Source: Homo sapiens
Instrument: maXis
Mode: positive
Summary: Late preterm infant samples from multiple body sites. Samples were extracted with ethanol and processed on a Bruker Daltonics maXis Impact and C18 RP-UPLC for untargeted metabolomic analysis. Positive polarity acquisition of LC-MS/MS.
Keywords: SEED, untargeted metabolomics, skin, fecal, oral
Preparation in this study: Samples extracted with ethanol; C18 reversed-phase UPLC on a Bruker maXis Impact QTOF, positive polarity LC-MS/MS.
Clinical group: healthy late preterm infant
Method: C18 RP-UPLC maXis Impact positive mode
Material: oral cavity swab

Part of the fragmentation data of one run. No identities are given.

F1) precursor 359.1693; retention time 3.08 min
* mz[105.033]=22
* mz[137.059]=5
* mz[151.074]=3
* mz[161.058]=3
* mz[163.073]=24
* mz[181.052]=5
* mz[189.089]=3
* mz[199.062]=29
* mz[215.055]=6
* mz[217.072]=74
* mz[218.077]=7
* mz[233.066]=10
* mz[235.082]=100
* mz[236.085]=8
* mz[253.090]=4
* mz[359.168]=3

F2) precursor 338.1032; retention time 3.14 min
* mz[95.047]=7
* mz[105.032]=13
* mz[119.083]=7
* mz[150.089]=10
* mz[163.121]=10
* mz[167.066]=12
* mz[177.136]=41
* mz[181.048]=25
* mz[205.084]=8
* mz[205.128]=13
* mz[223.142]=7
* mz[259.090]=7
* mz[277.188]=85
* mz[305.183]=25
* mz[323.193]=100
* mz[336.140]=11
* mz[338.105]=36

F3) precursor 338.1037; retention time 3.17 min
* mz[105.033]=51
* mz[105.070]=35
* mz[123.044]=23
* mz[135.084]=22
* mz[149.093]=27
* mz[163.072]=25
* mz[173.090]=21
* mz[177.135]=34
* mz[179.001]=23
* mz[181.046]=27
* mz[183.073]=22
* mz[215.063]=23
* mz[231.097]=23
* mz[232.071]=24
* mz[277.187]=34
* mz[279.112]=21
* mz[319.146]=37
* mz[322.203]=23
* mz[323.192]=51
* mz[336.154]=25
* mz[338.103]=100

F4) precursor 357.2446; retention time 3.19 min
* mz[70.065]=100
* mz[71.069]=6
* mz[91.053]=4
* mz[105.033]=29
* mz[106.035]=3
* mz[109.064]=4
* mz[112.085]=57
* mz[113.089]=3
* mz[149.058]=4
* mz[161.055]=3
* mz[163.073]=35
* mz[193.130]=15
* mz[197.011]=4
* mz[211.141]=20
* mz[212.146]=3
* mz[243.088]=3
* mz[246.166]=6
* mz[337.202]=3
* mz[355.172]=3
* mz[355.206]=7
* mz[355.277]=3
* mz[357.246]=13

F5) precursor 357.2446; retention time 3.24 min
* mz[70.066]=13
* mz[105.032]=86
* mz[106.036]=11
* mz[126.056]=5
* mz[135.079]=6
* mz[137.057]=7
* mz[163.073]=85
* mz[164.077]=8
* mz[179.106]=6
* mz[181.049]=7
* mz[215.019]=9
* mz[219.144]=6
* mz[237.156]=13
* mz[247.084]=6
* mz[255.169]=12
* mz[275.077]=7
* mz[337.206]=30
* mz[338.211]=8
* mz[339.217]=7
* mz[355.166]=19
* mz[355.216]=100
* mz[355.280]=10

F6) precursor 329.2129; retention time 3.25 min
* mz[70.066]=4
* mz[95.085]=14
* mz[105.032]=34
* mz[109.100]=10
* mz[112.086]=5
* mz[116.069]=14
* mz[119.084]=5
* mz[130.096]=5
* mz[137.057]=6
* mz[137.095]=11
* mz[149.058]=100
* mz[150.061]=4
* mz[151.075]=4
* mz[155.105]=62
* mz[156.108]=10
* mz[158.091]=16
* mz[175.117]=36
* mz[193.130]=7
* mz[211.140]=7
* mz[270.165]=5
* mz[312.188]=5
* mz[329.214]=40

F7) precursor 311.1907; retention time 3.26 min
* mz[95.084]=4
* mz[105.032]=45
* mz[123.080]=4
* mz[125.061]=4
* mz[139.074]=4
* mz[145.099]=4
* mz[149.057]=100
* mz[153.089]=5
* mz[161.093]=4
* mz[165.137]=5
* mz[179.118]=6
* mz[181.048]=7
* mz[193.130]=23
* mz[211.141]=5
* mz[219.146]=5
* mz[237.156]=7
* mz[245.042]=12
* mz[281.178]=4
* mz[293.182]=43
* mz[294.187]=6
* mz[309.167]=7
* mz[311.191]=41

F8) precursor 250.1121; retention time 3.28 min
* mz[115.053]=22
* mz[128.060]=45
* mz[129.068]=100
* mz[131.083]=48
* mz[141.068]=61
* mz[142.076]=40
* mz[144.055]=57
* mz[145.063]=39
* mz[157.063]=62
* mz[158.070]=27
* mz[159.078]=100
* mz[161.057]=22
* mz[161.093]=22
* mz[170.070]=52
* mz[171.077]=37
* mz[173.057]=32
* mz[175.073]=26
* mz[187.073]=40
* mz[189.051]=28
* mz[189.089]=25
* mz[203.067]=52
* mz[204.074]=60

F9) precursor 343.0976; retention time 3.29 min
* mz[81.033]=2
* mz[97.027]=4
* mz[105.032]=19
* mz[140.045]=11
* mz[153.052]=9
* mz[155.069]=4
* mz[163.073]=19
* mz[171.062]=4
* mz[181.047]=100
* mz[182.051]=9
* mz[199.058]=3

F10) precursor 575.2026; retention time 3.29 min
* mz[149.058]=2
* mz[167.068]=5
* mz[173.058]=2
* mz[181.049]=6
* mz[233.077]=6
* mz[249.109]=18
* mz[250.113]=5
* mz[251.115]=2
* mz[261.107]=10
* mz[265.136]=5
* mz[307.146]=2
* mz[337.099]=26
* mz[338.103]=5
* mz[365.131]=21
* mz[366.135]=6
* mz[387.139]=2
* mz[443.154]=2
* mz[495.146]=8
* mz[496.145]=2
* mz[572.316]=9
* mz[573.315]=2
* mz[575.200]=100

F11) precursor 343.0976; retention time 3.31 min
* mz[95.049]=5
* mz[99.043]=3
* mz[105.032]=66
* mz[106.035]=4
* mz[123.115]=3
* mz[130.121]=10
* mz[137.056]=2
* mz[140.046]=12
* mz[153.052]=10
* mz[155.068]=6
* mz[163.074]=53
* mz[164.077]=6
* mz[171.065]=3
* mz[181.047]=100
* mz[182.051]=9
* mz[193.132]=3
* mz[199.058]=2
* mz[211.140]=5
* mz[225.107]=3
* mz[267.154]=2
* mz[325.087]=3
* mz[341.191]=7

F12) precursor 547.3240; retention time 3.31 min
* mz[89.059]=30
* mz[133.084]=43
* mz[177.109]=10
* mz[181.048]=7
* mz[185.075]=5
* mz[202.106]=5
* mz[233.074]=17
* mz[234.086]=5
* mz[245.064]=5
* mz[249.107]=7
* mz[263.079]=6
* mz[267.154]=7
* mz[283.148]=5
* mz[285.126]=38
* mz[286.130]=7
* mz[287.117]=4
* mz[301.093]=7
* mz[307.115]=4
* mz[307.147]=6
* mz[319.102]=14
* mz[337.101]=100
* mz[338.104]=20

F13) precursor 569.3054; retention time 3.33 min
* mz[167.067]=2
* mz[181.048]=5
* mz[219.097]=6
* mz[249.109]=25
* mz[250.112]=4
* mz[267.154]=20
* mz[268.155]=4
* mz[275.054]=2
* mz[287.105]=2
* mz[301.095]=2
* mz[301.127]=4
* mz[307.115]=2
* mz[307.148]=5
* mz[323.141]=8
* mz[324.148]=2
* mz[325.159]=4
* mz[325.192]=2
* mz[329.122]=7
* mz[337.104]=2
* mz[365.125]=3
* mz[567.233]=2
* mz[569.305]=100

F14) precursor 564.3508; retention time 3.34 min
* mz[89.060]=18
* mz[133.085]=49
* mz[177.110]=14
* mz[181.047]=13
* mz[249.109]=41
* mz[261.037]=21
* mz[267.153]=100
* mz[268.154]=14
* mz[283.120]=15
* mz[287.106]=12
* mz[301.093]=18
* mz[301.128]=56
* mz[307.147]=11
* mz[317.059]=13
* mz[319.097]=41
* mz[319.142]=29
* mz[321.092]=16
* mz[321.124]=27
* mz[323.143]=29
* mz[337.101]=66
* mz[339.100]=14
* mz[365.134]=22

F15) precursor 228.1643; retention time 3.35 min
* mz[81.069]=25
* mz[85.064]=19
* mz[91.052]=19
* mz[93.068]=29
* mz[95.049]=20
* mz[95.084]=21
* mz[97.064]=28
* mz[105.033]=27
* mz[105.067]=27
* mz[107.084]=25
* mz[109.062]=32
* mz[109.100]=100
* mz[111.078]=15
* mz[119.083]=17
* mz[121.099]=18
* mz[123.079]=72
* mz[123.116]=19
* mz[133.099]=44
* mz[135.079]=15
* mz[149.057]=17
* mz[149.131]=21
* mz[151.111]=74

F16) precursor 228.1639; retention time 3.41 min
* mz[79.053]=14
* mz[81.069]=25
* mz[85.064]=15
* mz[91.054]=21
* mz[93.069]=28
* mz[95.048]=16
* mz[95.084]=30
* mz[97.063]=31
* mz[99.043]=15
* mz[105.069]=33
* mz[107.084]=43
* mz[109.063]=19
* mz[109.100]=88
* mz[119.083]=18
* mz[121.099]=24
* mz[123.078]=76
* mz[125.094]=24
* mz[131.083]=19
* mz[133.099]=41
* mz[135.079]=18
* mz[149.130]=26
* mz[151.110]=100

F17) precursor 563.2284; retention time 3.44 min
* mz[227.057]=3
* mz[245.066]=13
* mz[247.091]=4
* mz[263.076]=24
* mz[264.077]=3
* mz[267.154]=3
* mz[301.092]=36
* mz[302.094]=6
* mz[319.101]=100
* mz[320.105]=15
* mz[321.106]=3
* mz[337.102]=3
* mz[563.229]=6

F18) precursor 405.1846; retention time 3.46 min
* mz[105.033]=6
* mz[106.040]=2
* mz[107.049]=5
* mz[131.047]=5
* mz[133.064]=4
* mz[145.064]=2
* mz[149.060]=4
* mz[151.037]=3
* mz[161.057]=10
* mz[163.073]=13
* mz[164.078]=2
* mz[167.068]=100
* mz[168.071]=9
* mz[181.081]=5
* mz[187.071]=3
* mz[193.083]=9
* mz[195.098]=2
* mz[201.083]=2
* mz[207.101]=3
* mz[219.095]=3
* mz[233.075]=2
* mz[405.181]=3

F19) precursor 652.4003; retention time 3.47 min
* mz[87.044]=2
* mz[89.059]=11
* mz[133.084]=18
* mz[177.109]=9
* mz[221.134]=2
* mz[307.147]=7
* mz[337.100]=100
* mz[337.156]=2
* mz[338.102]=19
* mz[339.104]=4
* mz[635.376]=4
* mz[636.380]=2
* mz[652.399]=2

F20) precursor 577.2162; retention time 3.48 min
* mz[149.059]=6
* mz[151.036]=6
* mz[167.068]=9
* mz[233.076]=7
* mz[261.108]=19
* mz[263.121]=13
* mz[265.097]=5
* mz[265.137]=33
* mz[266.141]=4
* mz[267.152]=50
* mz[289.095]=4
* mz[291.114]=13
* mz[307.147]=38
* mz[308.149]=6
* mz[331.110]=4
* mz[337.100]=100
* mz[337.159]=5
* mz[338.102]=17
* mz[365.131]=49
* mz[366.132]=10
* mz[574.254]=4
* mz[577.215]=99

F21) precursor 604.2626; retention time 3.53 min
* mz[227.056]=6
* mz[245.066]=25
* mz[246.070]=2
* mz[263.076]=59
* mz[264.080]=6
* mz[281.087]=4
* mz[415.158]=100
* mz[416.162]=21
* mz[417.163]=4
* mz[433.168]=5

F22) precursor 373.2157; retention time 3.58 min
* mz[95.085]=12
* mz[107.083]=12
* mz[109.063]=9
* mz[109.100]=94
* mz[110.103]=7
* mz[119.084]=20
* mz[121.099]=10
* mz[123.079]=15
* mz[123.115]=16
* mz[133.099]=26
* mz[135.115]=100
* mz[136.118]=9
* mz[137.094]=35
* mz[149.058]=7
* mz[149.130]=15
* mz[151.109]=19
* mz[151.146]=43
* mz[165.160]=11
* mz[175.145]=56
* mz[193.156]=99
* mz[194.159]=10
* mz[211.166]=78

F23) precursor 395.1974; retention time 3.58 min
* mz[95.086]=2
* mz[105.033]=2
* mz[109.098]=2
* mz[131.083]=2
* mz[149.058]=3
* mz[151.037]=3
* mz[183.100]=3
* mz[193.132]=2
* mz[197.040]=3
* mz[211.144]=4
* mz[227.055]=3
* mz[237.022]=3
* mz[245.061]=3
* mz[247.084]=2
* mz[263.077]=3
* mz[376.205]=12
* mz[377.206]=5
* mz[378.214]=3
* mz[379.219]=2
* mz[393.183]=7
* mz[393.228]=4
* mz[395.198]=100

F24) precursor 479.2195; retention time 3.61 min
* mz[107.048]=100
* mz[108.051]=8
* mz[121.063]=4
* mz[131.047]=3
* mz[133.063]=25
* mz[134.066]=2
* mz[145.062]=6
* mz[147.078]=15
* mz[149.057]=5
* mz[157.062]=2
* mz[161.093]=7
* mz[173.057]=5
* mz[173.093]=2
* mz[187.109]=30
* mz[188.112]=4
* mz[269.098]=3
* mz[281.149]=16
* mz[282.152]=3
* mz[299.159]=2

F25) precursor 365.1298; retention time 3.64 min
* mz[105.030]=3
* mz[133.097]=3
* mz[134.062]=4
* mz[149.095]=4
* mz[151.036]=4
* mz[154.118]=8
* mz[167.066]=10
* mz[172.130]=5
* mz[190.070]=4
* mz[219.074]=3
* mz[233.088]=20
* mz[234.087]=5
* mz[239.091]=3
* mz[247.102]=7
* mz[257.107]=5
* mz[345.176]=46
* mz[346.178]=15
* mz[347.185]=4
* mz[349.197]=5
* mz[362.227]=5
* mz[363.185]=100
* mz[365.130]=29

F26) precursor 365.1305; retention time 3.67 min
* mz[105.031]=16
* mz[107.048]=26
* mz[133.095]=8
* mz[149.095]=10
* mz[154.121]=14
* mz[167.067]=18
* mz[172.132]=12
* mz[173.132]=8
* mz[181.043]=9
* mz[191.106]=8
* mz[211.140]=8
* mz[215.020]=11
* mz[247.083]=8
* mz[265.069]=14
* mz[273.182]=12
* mz[309.163]=8
* mz[345.175]=19
* mz[347.178]=11
* mz[348.209]=11
* mz[349.192]=28
* mz[363.181]=28
* mz[365.131]=100

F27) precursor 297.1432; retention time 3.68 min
* mz[93.066]=7
* mz[95.083]=7
* mz[105.033]=24
* mz[105.068]=16
* mz[107.047]=48
* mz[107.083]=11
* mz[109.062]=10
* mz[123.081]=7
* mz[133.063]=97
* mz[134.066]=7
* mz[135.077]=10
* mz[149.094]=7
* mz[160.989]=13
* mz[178.999]=44
* mz[183.082]=8
* mz[197.009]=69
* mz[198.013]=10
* mz[215.019]=100
* mz[216.023]=8
* mz[233.029]=8
* mz[267.049]=7
* mz[285.062]=9

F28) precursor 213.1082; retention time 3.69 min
* mz[77.038]=7
* mz[95.048]=10
* mz[105.032]=100
* mz[106.036]=9
* mz[149.057]=51
* mz[150.061]=6

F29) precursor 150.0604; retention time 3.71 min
* mz[77.038]=24
* mz[95.048]=30
* mz[96.051]=2
* mz[105.033]=100
* mz[106.037]=8

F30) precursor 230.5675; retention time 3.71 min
* mz[77.038]=6
* mz[95.048]=13
* mz[105.032]=100
* mz[106.035]=9
* mz[116.999]=3
* mz[119.000]=3
* mz[149.057]=51
* mz[150.061]=7
* mz[160.988]=12
* mz[163.025]=6
* mz[178.999]=25
* mz[180.001]=2
* mz[181.035]=4
* mz[197.008]=50
* mz[198.013]=5
* mz[215.019]=79
* mz[216.021]=6

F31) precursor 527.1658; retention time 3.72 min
* mz[140.044]=2
* mz[153.052]=9
* mz[154.059]=3
* mz[155.067]=4
* mz[181.046]=100
* mz[182.050]=11
* mz[185.078]=23
* mz[186.081]=2
* mz[199.057]=5
* mz[325.086]=6
* mz[343.096]=2

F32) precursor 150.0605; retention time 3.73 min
* mz[77.038]=22
* mz[95.048]=32
* mz[96.051]=2
* mz[105.033]=100
* mz[106.037]=8

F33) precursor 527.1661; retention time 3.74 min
* mz[140.045]=3
* mz[153.052]=10
* mz[154.059]=3
* mz[155.068]=3
* mz[181.046]=100
* mz[182.050]=10
* mz[185.078]=22
* mz[186.081]=2
* mz[199.057]=4
* mz[325.086]=6
* mz[343.097]=2

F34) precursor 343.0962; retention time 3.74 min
* mz[81.034]=3
* mz[105.032]=100
* mz[106.036]=5
* mz[107.047]=6
* mz[130.120]=4
* mz[131.045]=8
* mz[137.058]=5
* mz[140.043]=7
* mz[149.057]=13
* mz[150.982]=3
* mz[153.051]=3
* mz[154.120]=4
* mz[155.069]=3
* mz[163.028]=3
* mz[163.073]=72
* mz[164.077]=6
* mz[181.046]=45
* mz[182.050]=6
* mz[197.009]=4
* mz[215.019]=4
* mz[238.994]=4
* mz[283.023]=11

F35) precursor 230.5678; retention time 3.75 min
* mz[77.036]=4
* mz[95.048]=15
* mz[100.990]=2
* mz[105.033]=100
* mz[106.035]=9
* mz[116.999]=2
* mz[119.000]=4
* mz[145.014]=3
* mz[149.057]=50
* mz[150.061]=12
* mz[160.989]=7
* mz[163.025]=5
* mz[178.998]=19
* mz[181.037]=2
* mz[197.009]=34
* mz[198.013]=3
* mz[215.019]=65
* mz[216.022]=6
* mz[219.010]=2

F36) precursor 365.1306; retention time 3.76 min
* mz[105.032]=31
* mz[123.080]=12
* mz[137.057]=14
* mz[137.096]=15
* mz[145.098]=10
* mz[149.056]=13
* mz[151.036]=22
* mz[183.096]=14
* mz[197.012]=11
* mz[215.018]=13
* mz[229.070]=13
* mz[231.101]=11
* mz[247.082]=41
* mz[251.118]=25
* mz[267.052]=14
* mz[285.058]=11
* mz[291.156]=14
* mz[349.193]=87
* mz[350.192]=27
* mz[363.174]=37
* mz[363.214]=11
* mz[365.129]=100

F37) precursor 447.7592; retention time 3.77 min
* mz[89.059]=85
* mz[125.094]=15
* mz[133.084]=100
* mz[134.088]=15
* mz[149.056]=19
* mz[151.035]=18
* mz[151.076]=16
* mz[161.056]=14
* mz[177.108]=46
* mz[207.047]=15
* mz[229.069]=20
* mz[233.072]=74
* mz[234.078]=52
* mz[235.079]=33
* mz[243.117]=19
* mz[247.084]=39
* mz[251.077]=18
* mz[262.121]=28
* mz[277.090]=15
* mz[425.211]=21
* mz[425.715]=20
* mz[445.229]=21

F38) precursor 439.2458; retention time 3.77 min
* mz[89.059]=15
* mz[102.066]=4
* mz[105.032]=6
* mz[133.084]=15
* mz[149.058]=6
* mz[151.037]=6
* mz[177.112]=6
* mz[181.046]=5
* mz[212.979]=4
* mz[229.073]=4
* mz[231.096]=14
* mz[233.074]=100
* mz[234.077]=3
* mz[238.995]=7
* mz[245.067]=4
* mz[247.079]=11
* mz[263.079]=3
* mz[283.023]=7
* mz[285.060]=3
* mz[301.086]=4
* mz[437.165]=6
* mz[437.244]=39

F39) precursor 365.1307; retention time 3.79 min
* mz[93.069]=9
* mz[99.044]=9
* mz[105.033]=27
* mz[121.097]=10
* mz[133.101]=9
* mz[149.059]=8
* mz[165.085]=8
* mz[167.067]=9
* mz[215.018]=11
* mz[223.126]=9
* mz[247.081]=19
* mz[249.139]=12
* mz[251.119]=12
* mz[283.084]=9
* mz[301.091]=20
* mz[309.158]=8
* mz[319.100]=9
* mz[349.192]=69
* mz[350.199]=9
* mz[363.168]=26
* mz[363.203]=14
* mz[365.130]=100

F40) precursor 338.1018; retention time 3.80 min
* mz[105.032]=35
* mz[105.070]=25
* mz[109.064]=26
* mz[149.059]=25
* mz[191.104]=23
* mz[197.008]=24
* mz[215.025]=26
* mz[247.082]=23
* mz[271.060]=50
* mz[273.070]=24
* mz[285.065]=21
* mz[299.053]=53
* mz[300.190]=35
* mz[301.094]=32
* mz[317.061]=25
* mz[318.200]=55
* mz[319.192]=39
* mz[321.208]=26
* mz[335.176]=26
* mz[336.182]=46
* mz[336.211]=100
* mz[338.103]=56

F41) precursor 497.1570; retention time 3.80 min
* mz[105.031]=8
* mz[125.057]=11
* mz[149.059]=14
* mz[151.037]=100
* mz[152.040]=12
* mz[153.054]=13
* mz[169.046]=9
* mz[185.078]=35
* mz[215.017]=9
* mz[251.157]=38
* mz[267.115]=61
* mz[283.081]=16
* mz[285.064]=14
* mz[285.103]=11
* mz[289.093]=15
* mz[295.075]=11
* mz[301.090]=62
* mz[302.093]=27
* mz[303.103]=11
* mz[319.100]=20
* mz[495.218]=29
* mz[495.252]=27

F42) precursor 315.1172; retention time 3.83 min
* mz[105.032]=35
* mz[106.036]=2
* mz[149.057]=100
* mz[150.061]=11

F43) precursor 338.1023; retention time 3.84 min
* mz[105.033]=22
* mz[109.063]=26
* mz[121.098]=16
* mz[135.079]=23
* mz[137.057]=29
* mz[147.079]=30
* mz[149.058]=25
* mz[163.070]=18
* mz[178.999]=36
* mz[179.105]=17
* mz[197.009]=43
* mz[215.019]=74
* mz[221.074]=66
* mz[221.124]=24
* mz[261.034]=19
* mz[285.060]=31
* mz[319.144]=17
* mz[321.173]=18
* mz[321.209]=25
* mz[335.178]=28
* mz[336.183]=100
* mz[338.100]=38

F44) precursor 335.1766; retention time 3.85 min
* mz[105.032]=29
* mz[106.035]=8
* mz[119.084]=3
* mz[149.057]=69
* mz[150.061]=39
* mz[151.068]=6
* mz[161.093]=4
* mz[178.999]=9
* mz[191.058]=3
* mz[197.009]=13
* mz[209.068]=6
* mz[215.019]=26
* mz[221.077]=6
* mz[235.092]=7
* mz[267.047]=5
* mz[277.092]=4
* mz[283.075]=4
* mz[285.058]=10
* mz[317.167]=3
* mz[333.057]=7
* mz[333.160]=4
* mz[335.177]=100

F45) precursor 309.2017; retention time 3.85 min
* mz[92.048]=18
* mz[108.043]=34
* mz[110.058]=3
* mz[125.056]=3
* mz[127.048]=4
* mz[141.051]=3
* mz[154.059]=10
* mz[155.066]=8
* mz[156.009]=41
* mz[156.074]=100
* mz[157.011]=2
* mz[157.077]=4
* mz[173.056]=7
* mz[218.019]=9
* mz[230.076]=5
* mz[245.099]=12

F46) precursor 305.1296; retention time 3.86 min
* mz[81.070]=11
* mz[95.049]=10
* mz[105.031]=15
* mz[109.063]=10
* mz[111.078]=10
* mz[119.084]=8
* mz[123.078]=17
* mz[149.057]=7
* mz[156.074]=10
* mz[160.990]=8
* mz[163.072]=11
* mz[173.045]=9
* mz[178.998]=15
* mz[191.058]=11
* mz[197.009]=32
* mz[209.064]=17
* mz[215.019]=43
* mz[233.033]=8
* mz[245.043]=7
* mz[245.067]=7
* mz[288.191]=11
* mz[305.132]=100

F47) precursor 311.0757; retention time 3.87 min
* mz[92.048]=22
* mz[93.053]=2
* mz[108.043]=38
* mz[109.046]=2
* mz[110.058]=3
* mz[125.056]=3
* mz[127.049]=4
* mz[141.051]=4
* mz[154.059]=11
* mz[155.066]=8
* mz[156.009]=41
* mz[156.074]=100
* mz[157.012]=2
* mz[157.077]=7
* mz[173.055]=8
* mz[218.019]=8
* mz[230.076]=4
* mz[245.099]=11
* mz[311.076]=17

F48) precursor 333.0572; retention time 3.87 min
* mz[105.032]=31
* mz[149.057]=100
* mz[150.061]=14
* mz[197.008]=3
* mz[215.020]=4
* mz[333.059]=4

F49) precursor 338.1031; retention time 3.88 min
* mz[105.030]=13
* mz[107.047]=9
* mz[109.066]=14
* mz[112.081]=10
* mz[119.084]=11
* mz[121.065]=10
* mz[121.099]=12
* mz[149.091]=10
* mz[153.090]=18
* mz[163.074]=11
* mz[167.104]=13
* mz[179.001]=22
* mz[197.008]=37
* mz[215.020]=88
* mz[221.125]=10
* mz[267.050]=22
* mz[285.061]=12
* mz[308.188]=23
* mz[321.215]=22
* mz[335.174]=32
* mz[336.180]=100
* mz[338.103]=42

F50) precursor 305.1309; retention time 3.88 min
* mz[93.069]=7
* mz[105.033]=11
* mz[105.068]=11
* mz[107.085]=10
* mz[109.062]=13
* mz[121.064]=9
* mz[123.076]=12
* mz[125.095]=9
* mz[133.099]=8
* mz[137.095]=8
* mz[149.094]=10
* mz[151.037]=25
* mz[156.069]=8
* mz[163.109]=7
* mz[179.000]=16
* mz[181.040]=7
* mz[197.010]=24
* mz[209.066]=15
* mz[215.017]=33
* mz[272.196]=29
* mz[290.205]=28
* mz[305.131]=100

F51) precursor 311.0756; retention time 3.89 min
* mz[92.048]=25
* mz[93.054]=2
* mz[105.032]=4
* mz[108.043]=42
* mz[109.046]=3
* mz[110.059]=4
* mz[125.057]=3
* mz[127.048]=4
* mz[141.051]=4
* mz[149.057]=6
* mz[154.058]=12
* mz[155.066]=8
* mz[156.009]=40
* mz[156.074]=100
* mz[157.012]=3
* mz[157.077]=6
* mz[173.055]=8
* mz[218.019]=7
* mz[230.076]=4
* mz[245.099]=10
* mz[311.075]=15

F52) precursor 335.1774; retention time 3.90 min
* mz[97.063]=2
* mz[105.032]=12
* mz[106.035]=8
* mz[107.084]=2
* mz[149.058]=25
* mz[150.060]=22
* mz[151.062]=3
* mz[163.073]=2
* mz[177.091]=3
* mz[178.997]=3
* mz[181.045]=5
* mz[197.009]=7
* mz[207.129]=1
* mz[209.066]=2
* mz[215.019]=8
* mz[267.050]=3
* mz[285.057]=2
* mz[317.172]=2
* mz[318.207]=1
* mz[333.159]=7
* mz[333.210]=2
* mz[335.178]=100

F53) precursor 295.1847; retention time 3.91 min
* mz[81.069]=11
* mz[93.068]=12
* mz[97.060]=10
* mz[105.033]=12
* mz[105.067]=13
* mz[107.085]=20
* mz[109.101]=11
* mz[119.083]=13
* mz[123.079]=14
* mz[135.077]=12
* mz[147.113]=10
* mz[149.094]=14
* mz[149.133]=11
* mz[160.988]=22
* mz[165.113]=20
* mz[178.998]=30
* mz[191.103]=11
* mz[197.009]=57
* mz[215.019]=100
* mz[276.194]=54
* mz[277.194]=22
* mz[285.061]=11

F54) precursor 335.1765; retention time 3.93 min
* mz[95.086]=3
* mz[99.045]=3
* mz[105.032]=24
* mz[106.036]=9
* mz[107.048]=10
* mz[125.095]=3
* mz[131.084]=3
* mz[149.058]=58
* mz[149.092]=3
* mz[150.060]=39
* mz[151.063]=6
* mz[178.060]=4
* mz[178.999]=6
* mz[181.014]=4
* mz[197.011]=10
* mz[215.018]=17
* mz[223.057]=4
* mz[225.042]=6
* mz[285.057]=3
* mz[317.169]=3
* mz[333.157]=8
* mz[335.177]=100

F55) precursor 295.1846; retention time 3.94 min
* mz[105.031]=10
* mz[105.070]=15
* mz[107.047]=51
* mz[107.082]=17
* mz[109.100]=11
* mz[119.083]=14
* mz[121.100]=12
* mz[123.077]=10
* mz[133.063]=20
* mz[135.077]=9
* mz[135.113]=10
* mz[145.100]=10
* mz[147.081]=9
* mz[151.110]=22
* mz[153.089]=11
* mz[160.991]=10
* mz[178.999]=16
* mz[197.012]=35
* mz[215.019]=100
* mz[276.156]=10
* mz[276.193]=34
* mz[285.060]=11

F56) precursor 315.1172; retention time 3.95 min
* mz[105.032]=34
* mz[106.035]=2
* mz[107.047]=20
* mz[133.063]=5
* mz[147.079]=3
* mz[149.057]=100
* mz[150.060]=8

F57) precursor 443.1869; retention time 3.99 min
* mz[179.104]=2
* mz[203.058]=4
* mz[203.122]=3
* mz[207.096]=2
* mz[223.060]=5
* mz[225.108]=3
* mz[233.074]=25
* mz[234.079]=2
* mz[241.070]=17
* mz[242.075]=3
* mz[243.119]=5
* mz[259.080]=65
* mz[260.085]=5
* mz[261.086]=3
* mz[275.052]=3
* mz[277.091]=100
* mz[278.094]=11
* mz[295.100]=8
* mz[440.275]=2
* mz[441.234]=7
* mz[441.285]=3
* mz[443.190]=7

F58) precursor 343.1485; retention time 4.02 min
* mz[81.069]=5
* mz[93.069]=4
* mz[95.047]=4
* mz[105.032]=100
* mz[106.035]=7
* mz[107.083]=6
* mz[109.062]=5
* mz[109.099]=4
* mz[121.099]=5
* mz[123.078]=5
* mz[125.093]=5
* mz[131.083]=4
* mz[135.078]=4
* mz[149.094]=4
* mz[151.110]=3
* mz[153.087]=4
* mz[163.072]=92
* mz[164.075]=12
* mz[179.102]=4
* mz[184.130]=7
* mz[237.144]=4
* mz[261.094]=4

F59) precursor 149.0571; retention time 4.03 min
* mz[77.038]=30
* mz[95.048]=31
* mz[96.050]=5
* mz[105.034]=100
* mz[106.035]=10
* mz[149.057]=17

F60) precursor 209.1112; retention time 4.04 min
* mz[77.038]=8
* mz[81.070]=3
* mz[83.049]=3
* mz[91.053]=5
* mz[93.068]=3
* mz[95.048]=12
* mz[99.043]=3
* mz[105.032]=100
* mz[105.069]=3
* mz[106.038]=2
* mz[107.083]=3
* mz[149.057]=47
* mz[150.062]=3
